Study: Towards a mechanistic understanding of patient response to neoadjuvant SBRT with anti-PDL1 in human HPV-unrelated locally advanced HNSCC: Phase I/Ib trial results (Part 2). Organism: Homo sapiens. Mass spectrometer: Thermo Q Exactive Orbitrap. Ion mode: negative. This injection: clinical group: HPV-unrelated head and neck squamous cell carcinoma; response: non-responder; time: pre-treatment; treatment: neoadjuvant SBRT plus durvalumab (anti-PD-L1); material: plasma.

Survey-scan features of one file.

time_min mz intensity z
2.20 184.026 2.7e5 -
2.20 195.042 2.5e5 -
2.20 160.025 2.4e5 -
2.20 213.052 2.4e5 -
2.20 157.014 2.3e5 -
2.20 200.057 2.3e5 -
2.23 197.057 3.0e5 -
2.25 183.041 2.7e5 -
2.27 106.040 9.2e6 1
2.27 131.035 3.5e6 1
2.27 83.024 2.3e6 1
2.27 92.024 1.9e6 -
2.27 120.019 1.9e6 1
2.27 145.051 1.5e6 1
2.27 141.019 1.3e6 1
2.27 116.024 1.3e6 -
2.27 117.019 1.3e6 1
2.27 107.035 1.1e6 1
2.27 143.035 1.0e6 1
2.27 65.013 1.0e6 1
2.27 157.051 9.8e5 1
2.27 145.014 9.6e5 -
2.27 170.046 9.4e5 -
2.27 130.040 9.1e5 1
2.27 159.030 8.7e5 1
2.27 118.040 7.7e5 -
2.27 156.030 7.5e5 1
2.27 133.014 7.3e5 1
2.27 155.035 7.0e5 1
2.27 104.024 6.6e5 1
2.27 133.051 6.4e5 -
2.27 142.015 6.1e5 -
2.27 91.029 6.0e5 -
2.27 158.046 5.6e5 1
2.27 182.046 5.5e5 -
2.27 120.055 5.4e5 1
2.27 144.019 5.1e5 -
2.27 172.062 4.8e5 1
2.27 168.030 4.7e5 -
2.27 130.027 4.6e5 -
2.27 173.046 4.3e5 1
2.27 89.013 4.1e5 -
2.27 184.062 4.1e5 1
2.27 103.016 4.0e5 1
2.27 146.035 4.0e5 -
2.27 144.043 3.9e5 -
2.27 146.046 3.7e5 -
2.27 65.997 3.6e5 -
2.27 98.011 3.0e5 -
2.27 196.062 2.7e5 -
2.27 142.040 2.7e5 -
2.27 119.035 2.7e5 -
2.27 128.011 2.6e5 -
2.27 166.015 2.4e5 -
2.27 209.057 2.3e5 -
2.27 158.035 2.3e5 -
2.27 169.051 2.3e5 -
2.27 167.035 2.3e5 -
2.27 140.024 2.1e5 -
2.27 158.010 2.0e5 -
2.27 211.073 1.9e5 -
2.38 297.047 2.4e5 -
2.39 199.169 6.7e5 -
2.46 103.016 2.6e5 -
2.53 277.217 3.2e5 1
2.66 303.233 4.8e5 1
2.67 389.309 1.8e6 1
2.67 227.201 1.5e6 1
2.67 375.293 5.8e5 1
2.71 253.217 5.6e5 1
2.77 279.233 4.2e6 1
2.87 241.217 3.1e5 -
3.08 103.016 3.0e5 -
3.10 255.232 1.0e7 1
3.10 102.008 4.6e5 -
3.10 103.016 4.0e5 -
3.11 124.014 9.4e5 -
3.11 107.011 2.9e5 -
3.11 138.030 1.9e5 -
3.12 100.998 3.4e5 -
3.14 281.248 7.3e6 1
3.35 131.035 3.2e6 1
3.35 147.030 1.8e6 -
3.35 117.019 1.0e6 1
3.35 134.035 7.5e5 -
3.35 159.030 6.6e5 -
3.35 156.030 5.6e5 -
3.35 133.014 5.2e5 -
3.35 158.046 5.0e5 -
3.35 89.013 4.7e5 -
3.35 92.024 1.8e6 -
3.35 116.024 1.1e6 -
3.35 104.024 6.3e5 1
3.35 174.041 5.7e5 1
3.35 132.019 4.5e5 -
3.35 186.041 3.7e5 -
3.35 103.016 3.4e5 -
3.35 95.024 3.3e5 -
3.35 163.025 2.8e5 -
3.35 119.035 2.7e5 -
